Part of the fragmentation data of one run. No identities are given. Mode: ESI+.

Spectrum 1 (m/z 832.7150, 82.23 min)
184.001:100,
773.807:5,
355.032:5,
815.703:4,
814.829:3,
747.521:3

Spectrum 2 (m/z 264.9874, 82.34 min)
222.977:100,
264.988:83,
223.979:73,
224.979:25,
247.243:9,
221.993:5,
135.117:3,
109.101:2,
95.085:2,
111.117:2,
149.133:2,
97.101:2

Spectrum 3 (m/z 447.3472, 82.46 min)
289.098:100,
141.003:76,
307.165:31,
85.041:20,
99.039:19,
148.911:7,
287.900:5,
429.358:4,
431.115:4

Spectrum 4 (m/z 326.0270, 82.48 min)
266.013:100,
267.084:49,
308.250:36,
309.243:10,
298.347:10,
284.167:9,
265.196:6,
268.187:5,
307.323:5,
252.237:5,
291.286:4,
226.891:4,
208.213:3,
290.360:3,
139.054:3,
214.067:3,
294.299:3,
219.211:2,
278.333:2,
289.172:2,
249.172:2,
81.093:2

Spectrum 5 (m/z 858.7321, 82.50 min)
183.985:100

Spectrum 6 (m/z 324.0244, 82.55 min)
264.941:100,
306.172:78,
264.080:78,
265.958:28,
305.177:22,
307.284:10,
281.287:9,
267.129:9,
282.172:9,
180.054:8,
239.026:8,
283.083:6,
268.215:6,
279.151:6,
307.958:5,
219.121:5,
292.266:5,
123.034:5,
250.231:5,
125.101:5,
288.229:4,
181.210:4

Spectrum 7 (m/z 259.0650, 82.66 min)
241.156:100,
217.105:80,
156.950:31,
177.095:31,
199.169:27,
185.172:24,
215.054:19,
250.761:16,
242.196:16,
165.908:14,
201.200:13,
175.207:9,
103.015:9,
190.004:9,
240.078:9,
218.217:9,
203.130:8,
112.042:7,
123.042:6,
215.833:6,
76.070:6,
155.186:6

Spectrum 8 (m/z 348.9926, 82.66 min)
288.983:100,
184.987:62,
256.848:62

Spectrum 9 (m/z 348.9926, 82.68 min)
331.285:100,
289.133:26,
307.130:25,
332.227:24,
313.281:21,
291.199:17,
266.941:15,
246.953:15,
245.240:14,
305.251:13,
273.340:13,
195.128:12,
233.093:11,
275.181:11,
307.947:9,
347.026:9,
238.169:8,
163.151:8,
164.042:8,
257.143:7,
205.144:6,
317.370:6

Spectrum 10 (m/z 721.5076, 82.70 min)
703.753:100,
184.089:88,
661.469:71,
597.543:39,
704.728:35,
663.712:27,
703.028:27,
665.248:24,
713.216:21,
679.557:20,
578.629:20,
670.357:19,
636.397:18,
309.218:16,
598.800:15,
648.184:15,
685.854:15,
625.761:15,
508.511:15,
415.169:14,
416.909:14,
675.611:13

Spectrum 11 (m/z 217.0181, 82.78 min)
199.095:100,
155.067:80,
173.091:79,
157.063:67,
175.150:41,
157.841:15,
111.089:9,
174.136:8,
59.075:7,
182.022:7,
189.204:6,
147.076:5,
114.045:5,
176.044:5,
95.118:5,
200.176:5,
130.070:4,
89.041:2

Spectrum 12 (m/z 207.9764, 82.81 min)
207.976:100,
166.086:2,
190.121:2,
148.113:1,
129.020:1,
98.097:1,
113.147:1,
99.059:1,
126.959:1,
164.919:1

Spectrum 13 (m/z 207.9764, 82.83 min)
190.145:100,
191.052:39,
166.159:33,
151.155:26,
166.958:25,
110.119:23,
113.103:19,
126.030:19,
189.110:16,
149.010:16,
148.071:13,
109.018:13,
123.164:11,
165.093:7,
181.188:5,
84.002:4,
116.111:3,
96.081:3

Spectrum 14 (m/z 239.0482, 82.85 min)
138.000:100,
179.027:80,
197.041:77,
116.968:53,
180.995:51,
162.001:41,
196.040:30,
182.154:20,
117.971:19,
180.011:11,
156.011:10,
138.984:9,
222.186:6,
196.171:5,
124.112:5,
195.036:5,
139.112:4,
221.201:4,
125.096:3,
163.968:3,
181.085:3,
221.151:3

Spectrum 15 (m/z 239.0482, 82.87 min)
178.984:100,
196.990:46,
221.164:40,
196.040:15,
222.192:14,
133.033:11,
194.972:10,
182.199:7,
193.198:6,
181.114:6,
177.101:6,
203.161:6,
180.120:6,
122.917:4,
139.136:4,
211.255:3,
124.084:3,
163.075:3,
141.171:2,
151.177:2,
138.002:2

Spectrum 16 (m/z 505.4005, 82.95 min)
487.516:100,
496.763:44,
445.264:32,
488.427:20,
497.515:17,
469.445:16,
417.476:16,
447.419:9,
362.371:8,
365.288:8,
267.176:8,
448.192:7,
333.283:7,
419.928:7,
403.437:7,
415.387:7,
452.535:7,
489.110:7,
485.474:6,
421.177:6,
475.284:6,
149.088:6

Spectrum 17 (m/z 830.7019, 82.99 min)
184.005:100,
689.723:17,
771.618:12,
812.760:11,
813.716:11,
770.701:11,
772.552:4,
574.615:4,
767.782:3,
794.827:2,
645.742:2,
773.337:2

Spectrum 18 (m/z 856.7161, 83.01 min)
183.951:100,
797.778:68,
796.554:23,
600.579:21,
838.823:16,
771.701:14,
798.751:12,
599.559:9,
572.379:7,
813.764:6,
672.200:6,
574.645:5,
769.785:4,
573.639:4,
827.331:4,
774.945:4,
673.755:4,
768.683:4,
586.634:4,
697.699:3,
813.011:3,
821.898:3

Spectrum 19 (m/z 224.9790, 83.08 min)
207.132:100,
208.139:18,
179.131:15,
123.011:13,
151.111:10,
165.104:10,
184.059:9,
183.041:9,
182.204:7,
168.094:6,
118.984:5,
209.267:5,
137.144:4,
197.208:4,
167.083:3,
166.165:3,
175.141:3,
124.087:3,
99.100:3,
143.090:3,
205.931:3,
169.180:2

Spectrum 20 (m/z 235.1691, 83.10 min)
192.974:100,
217.236:43,
179.131:19,
175.079:9,
218.155:8,
147.134:6,
161.187:6,
194.105:4,
177.136:4,
99.025:3,
199.139:3,
165.082:2,
162.184:2,
191.030:2

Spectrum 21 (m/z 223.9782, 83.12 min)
206.122:100,
164.002:92,
182.129:41,
207.253:35,
116.103:26,
196.232:25,
109.961:23,
179.028:21,
148.055:20,
205.209:20,
168.100:15,
180.099:12,
165.021:12,
167.212:11,
123.129:11,
149.122:10,
105.089:8,
154.018:7,
138.181:7,
152.117:6,
146.140:5,
177.954:5

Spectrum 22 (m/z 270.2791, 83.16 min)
253.118:100,
252.196:94,
228.131:33,
186.967:29,
197.091:17,
234.225:16,
188.056:16,
138.114:12,
210.056:12,
185.018:11,
151.148:11,
235.178:11,
217.118:10,
141.145:10,
236.097:9,
254.030:9,
189.040:8,
170.010:8,
227.192:7,
168.050:6,
195.100:6,
210.947:6

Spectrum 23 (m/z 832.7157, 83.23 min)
183.993:100,
773.694:10,
815.723:7,
814.789:6,
184.906:5,
772.690:4,
355.159:4,
594.647:3,
547.639:3,
774.721:2,
647.849:2

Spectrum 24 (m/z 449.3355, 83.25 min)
431.387:100,
291.196:38,
141.019:33,
290.156:32,
142.095:29,
432.356:26,
389.355:22,
289.076:16,
309.284:14,
365.150:14,
308.191:13,
405.411:13,
413.296:12,
391.195:11,
392.275:10,
403.427:9,
367.185:8,
351.346:8,
390.319:8,
263.258:7,
150.045:7,
143.140:7

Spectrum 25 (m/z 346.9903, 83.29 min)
329.400:100,
286.988:37,
305.087:33,
315.167:28,
303.273:25,
319.238:23,
311.387:20,
265.048:20,
330.307:20,
229.279:19,
285.144:18,
287.960:16,
271.289:13,
259.270:13,
186.920:12,
219.213:11,
207.010:11,
269.293:9,
261.961:9,
289.073:8,
328.310:8,
333.323:8

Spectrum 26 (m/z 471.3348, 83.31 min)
453.489:100,
456.241:91,
411.196:64,
454.407:51,
413.299:47,
247.281:33,
383.388:32,
386.203:27,
212.052:27,
412.239:27,
457.289:24,
248.126:22,
288.907:20,
429.396:19,
340.192:18,
428.287:17,
331.252:17,
281.247:16,
329.330:16,
330.289:15,
397.270:15,
387.146:14

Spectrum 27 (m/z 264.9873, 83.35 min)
222.977:100,
264.987:84,
223.978:75,
224.979:25,
247.242:8,
221.993:6,
97.101:3,
95.085:2,
111.117:2,
109.101:2

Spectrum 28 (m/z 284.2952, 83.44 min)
267.261:100,
249.273:45,
266.318:25,
203.186:10,
242.142:8,
224.174:7,
268.065:6,
225.013:6,
200.155:6,
225.885:6,
248.260:6,
211.210:4,
214.255:4,
151.160:3,
158.161:3,
165.188:3,
174.226:3,
111.125:3,
137.122:3,
179.010:3,
129.131:3,
124.990:3

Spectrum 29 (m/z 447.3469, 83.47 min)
289.128:100,
141.065:78,
307.167:30,
85.031:20,
99.029:16,
447.345:7,
148.954:5,
288.070:3,
429.392:3,
431.297:2

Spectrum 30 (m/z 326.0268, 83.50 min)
265.981:100,
266.933:47,
308.280:36,
309.227:13,
307.216:11,
284.284:8,
265.053:5,
291.226:5,
180.067:4,
285.172:4,
241.038:4,
268.055:3,
264.209:3,
181.097:3,
245.069:3,
253.133:3,
251.101:3,
240.041:2,
252.058:2,
183.043:2,
237.094:2,
210.117:2

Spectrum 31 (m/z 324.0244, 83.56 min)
264.028:100,
265.001:96,
306.280:56,
307.268:35,
239.089:29,
266.097:28,
305.336:23,
267.231:10,
180.097:9,
280.195:9,
212.208:8,
286.068:7,
179.074:7,
181.224:7,
281.311:6,
282.235:5,
263.182:5,
205.997:5,
236.210:5,
170.150:5,
278.341:5,
308.028:5

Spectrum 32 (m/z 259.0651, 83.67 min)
217.170:100,
241.229:59,
199.088:42,
157.091:31,
242.115:17,
215.195:13,
231.192:12,
200.049:11,
171.120:10,
137.083:9,
243.250:9,
181.159:8,
216.144:7,
147.052:6,
185.141:6,
81.028:6,
151.122:6,
143.093:5,
213.222:4,
149.117:4,
221.277:4,
191.032:2

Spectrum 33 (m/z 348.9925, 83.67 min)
288.982:100,
347.306:53,
226.989:50,
303.275:46,
192.100:44,
242.017:43,
307.822:43,
234.823:39,
110.889:38,
302.285:37,
302.267:35

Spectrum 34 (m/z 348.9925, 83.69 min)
331.332:100,
289.091:33,
332.257:18,
261.097:18,
291.327:15,
313.239:13,
303.127:13,
195.169:12,
305.286:11,
339.892:11,
122.941:10,
199.176:10,
307.238:10,
267.068:9,
95.113:8,
217.188:8,
237.120:6,
163.158:6,
235.107:6,
119.149:5,
340.667:5,
317.330:5

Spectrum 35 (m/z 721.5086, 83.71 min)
183.974:100,
661.594:55,
703.617:45,
704.914:34,
702.960:22,
662.361:19,
663.121:19,
643.624:16,
473.153:15,
489.366:15,
321.165:13,
483.669:13,
597.767:12,
505.292:12,
437.103:12,
637.215:11,
636.434:11,
465.418:11,
633.594:11,
386.426:10,
685.280:10,
660.509:10

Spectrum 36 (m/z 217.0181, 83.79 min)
157.012:100,
199.100:96,
173.000:91,
154.970:59,
175.071:13,
189.218:8,
144.993:8,
161.185:7,
186.946:6,
197.821:5,
176.000:5,
138.946:4,
137.971:3,
110.972:3,
105.047:3,
132.117:3,
158.968:3,
55.027:2,
144.048:2

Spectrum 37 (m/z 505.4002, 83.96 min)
487.517:100,
447.372:34,
445.295:32,
488.473:27,
496.827:15,
463.308:13,
489.659:12,
474.880:11,
461.380:10,
446.240:9,
469.683:9,
421.367:9,
417.373:8,
439.662:8,
335.389:7,
431.262:7,
448.464:7,
347.295:7,
393.062:6,
423.251:6,
495.965:6,
497.499:6

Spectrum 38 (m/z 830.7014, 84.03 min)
183.990:100,
689.731:19,
813.018:16,
771.784:9,
770.871:8,
745.655:4,
789.119:4,
812.325:4,
601.767:3,
561.699:3,
574.645:3,
780.047:3,
804.146:3,
463.174:3,
787.672:3,
822.389:2,
728.880:2,
699.915:2,
547.370:2,
241.143:2

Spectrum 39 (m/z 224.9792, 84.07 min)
207.117:100,
151.147:22,
167.098:21,
208.204:14,
165.060:12,
179.113:11,
183.954:11,
164.133:11,
182.217:7,
150.019:7,
109.146:7,
183.061:6,
124.091:5,
111.120:5,
125.124:4,
147.017:4,
84.093:4,
123.030:4,
143.033:4,
115.140:4,
189.209:4,
181.203:4

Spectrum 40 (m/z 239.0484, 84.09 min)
179.027:100,
197.041:83,
138.001:71,
180.995:47,
196.040:36,
162.001:31,
116.968:31,
182.154:14,
117.971:8,
195.037:7,
180.011:7,
156.012:6,
221.202:6,
222.186:4,
138.985:4,
133.086:4,
196.169:3,
124.112:3,
164.143:2,
134.980:2

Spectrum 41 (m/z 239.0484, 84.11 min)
178.946:100,
196.972:55,
221.145:53,
196.001:17,
222.220:11,
133.034:10,
203.123:8,
181.072:7,
182.187:7,
193.074:4,
195.055:4,
124.075:4,
178.165:3,
180.053:3,
89.068:3,
138.105:2,
177.043:2,
137.129:2,
139.078:2

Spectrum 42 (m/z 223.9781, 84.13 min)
206.069:100,
163.999:58,
182.069:39,
207.172:37,
124.073:30,
116.003:28,
137.978:26,
167.090:20,
110.057:20,
183.012:18,
109.041:16,
148.045:15,
205.187:12,
188.171:12,
181.137:12,
140.126:8,
180.198:8,
164.942:8,
208.074:7,
149.087:7,
95.032:6,
152.130:6

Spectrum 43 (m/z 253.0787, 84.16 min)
210.981:100,
235.112:69,
193.060:57,
236.229:19,
217.237:10,
169.040:9,
207.195:9,
195.056:8,
123.165:6,
178.195:6,
193.937:6,
177.159:6,
138.126:5,
155.174:4,
151.099:4,
139.080:3,
165.129:3,
197.175:3,
225.167:3,
111.060:2,
181.165:2,
161.078:2

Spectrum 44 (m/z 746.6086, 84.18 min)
183.984:100,
605.601:84,
728.649:27,
703.610:23,
729.725:15,
686.572:9,
704.663:8,
710.872:8,
606.714:4,
687.356:4,
478.527:4,
481.285:4,
547.353:3,
661.638:3,
573.422:3,
463.315:3,
609.601:3,
508.565:3,
579.421:3,
684.527:3,
716.146:2,
527.429:2

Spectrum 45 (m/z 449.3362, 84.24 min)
431.394:100,
291.197:68,
290.292:63,
142.113:40,
432.432:36,
141.093:32,
389.390:30,
390.222:27,
391.263:24,
309.285:23,
308.324:23,
289.269:23,
392.395:18,
99.070:17,
413.427:14,
143.112:13,
361.300:12,
403.361:12,
349.278:11,
319.392:11,
405.371:10,
440.316:9

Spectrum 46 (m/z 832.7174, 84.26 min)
183.985:100,
815.749:13,
814.813:7,
773.696:5,
355.131:5,
747.684:5,
772.644:4,
184.950:3,
649.832:3,
503.142:2,
774.817:2

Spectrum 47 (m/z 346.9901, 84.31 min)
329.359:100,
289.227:45,
328.172:40,
265.042:30,
311.116:25,
203.054:24,
187.002:23,
174.854:17,
286.909:17,
136.941:17,
319.354:16,
262.094:15,
305.043:15,
330.109:15,
259.109:14,
301.311:14,
251.013:12,
303.240:12,
190.969:10,
121.020:10,
243.243:10,
316.071:9

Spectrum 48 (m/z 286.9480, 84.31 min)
104.992:100,
177.068:21,
204.956:4,
138.049:2

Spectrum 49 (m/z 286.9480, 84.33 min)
104.943:100,
269.176:47,
177.141:22,
244.974:16,
270.168:14,
205.050:14,
268.198:13,
243.862:12,
227.238:9,
229.021:8,
155.071:7,
226.131:7,
163.162:7,
187.004:7,
223.005:7,
225.109:6,
227.986:6,
202.078:6,
241.177:5,
197.125:4,
156.983:4,
203.215:4

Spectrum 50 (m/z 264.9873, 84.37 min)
222.977:100,
264.988:81,
223.979:74,
224.979:23,
247.243:8,
221.993:4,
109.101:3,
97.101:3,
95.085:3,
111.117:2,
135.117:2

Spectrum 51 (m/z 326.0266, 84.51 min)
266.086:100,
266.993:55,
308.215:45,
309.279:20,
298.195:10,
307.308:8,
268.094:8,
265.149:5,
208.091:5,
291.268:4,
284.053:4,
289.341:3,
244.060:3,
283.251:3,
241.037:3,
285.089:3,
233.265:3,
181.820:3,
197.209:3,
264.102:3,
238.301:3,
270.311:2

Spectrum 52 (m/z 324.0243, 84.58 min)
264.085:100,
264.947:71,
306.209:64,
266.071:26,
307.170:25,
305.340:14,
180.013:11,
289.205:9,
268.200:9,
250.228:8,
282.183:7,
181.071:7,
195.109:6,
236.076:5,
179.095:5,
278.271:5,
176.098:5,
277.140:5,
288.301:4,
281.286:4,
160.977:4,
287.250:4

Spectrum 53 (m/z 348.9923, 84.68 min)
288.980:100,
175.010:83,
195.022:79,
201.936:77,
311.756:75,
134.907:72,
153.178:70,
195.921:68,
134.150:63

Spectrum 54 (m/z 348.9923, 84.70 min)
331.310:100,
289.200:45,
267.050:17,
223.149:16,
216.760:14,
306.752:14,
313.303:12,
339.738:12,
303.307:11,
186.990:11,
291.150:11,
251.067:10,
247.264:9,
332.225:9,
243.152:8,
305.261:8,
221.220:7,
219.043:7,
239.104:7,
151.141:7,
237.250:6,
168.155:6

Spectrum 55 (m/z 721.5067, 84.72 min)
703.534:100,
183.987:63,
661.396:31,
704.679:28,
639.356:24,
705.629:22,
595.558:22,
575.635:14,
679.539:13,
413.412:12,
573.609:12,
477.168:11,
371.314:10,
663.624:10,
579.698:10,
685.624:9,
619.478:9,
530.838:9,
665.692:8,
443.271:8,
622.627:8,
465.389:8

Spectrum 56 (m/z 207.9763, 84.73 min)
207.976:100,
166.087:4,
190.122:2,
190.159:1,
148.114:1,
171.170:1,
199.805:1,
91.104:1,
95.873:1

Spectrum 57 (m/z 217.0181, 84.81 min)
173.112:100,
157.047:93,
199.103:92,
155.098:53,
189.113:13,
157.883:13,
175.085:11,
111.093:6,
107.044:5,
182.038:5,
130.082:4,
139.984:4,
147.156:4,
125.023:4,
156.184:4,
159.144:3,
160.157:3,
137.124:3,
198.200:2,
99.089:2

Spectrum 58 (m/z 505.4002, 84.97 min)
487.492:100,
497.027:56,
445.407:23,
447.358:20,
488.453:17,
459.312:12,
423.022:11,
283.146:10,
461.378:9,
469.477:9,
417.304:9,
343.189:8,
375.434:8,
446.382:7,
429.360:7,
431.493:7,
179.094:6,
351.231:6,
478.537:5,
421.221:5,
341.122:5,
281.816:5

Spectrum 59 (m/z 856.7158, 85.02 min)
184.020:100,
797.719:73,
600.642:27,
838.850:26,
796.779:20,
599.845:14,
769.664:11,
774.713:10,
574.656:8,
771.819:8,
573.559:8,
798.860:7,
848.205:6,
799.754:6,
578.671:5,
603.173:5,
770.625:4,
821.838:4,
598.741:4,
839.877:4,
736.340:3,
572.829:3

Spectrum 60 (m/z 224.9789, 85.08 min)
207.127:100,
208.194:14,
165.084:11,
179.173:11,
197.018:9,
124.103:9,
167.090:8,
184.020:8,
123.086:8,
168.213:8,
151.132:8,
189.226:7,
183.004:7,
182.093:5,
141.032:5,
138.091:5,
111.113:5,
137.144:4,
127.070:4,
206.021:3,
161.076:3,
163.201:3

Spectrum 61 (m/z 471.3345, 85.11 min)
471.335:100,
456.170:11,
330.175:2,
172.115:2,
212.081:2,
331.178:2,
457.168:1,
220.775:1,
378.326:1,
350.378:1,
141.106:1,
93.989:1,
90.031:1

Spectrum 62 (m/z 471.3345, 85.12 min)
453.418:100,
411.287:74,
454.427:60,
413.296:41,
387.165:38,
456.195:32,
457.235:31,
287.047:30,
412.360:27,
427.344:23,
331.273:21,
271.257:21,
212.060:20,
289.019:18,
365.200:18,
330.320:18,
389.062:15,
195.055:14,
425.414:14,
452.444:12,
309.304:11,
393.281:10

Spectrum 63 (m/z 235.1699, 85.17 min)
192.994:100,
217.212:40,
179.109:18,
175.200:11,
218.144:6,
151.132:5,
161.113:5,
138.099:4,
194.043:4,
123.127:4,
113.075:4,
192.180:4,
199.169:3,
207.013:3,
139.033:3,
135.114:3,
133.081:2,
109.101:2,
190.086:2,
98.986:2

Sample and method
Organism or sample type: Homo sapiens
MS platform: LTQ Orbitrap Velos
This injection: material: Calu-3 2B4 cells; treatment: mock infection; method: lipidomics, positive mode; time: 18 hours
Title: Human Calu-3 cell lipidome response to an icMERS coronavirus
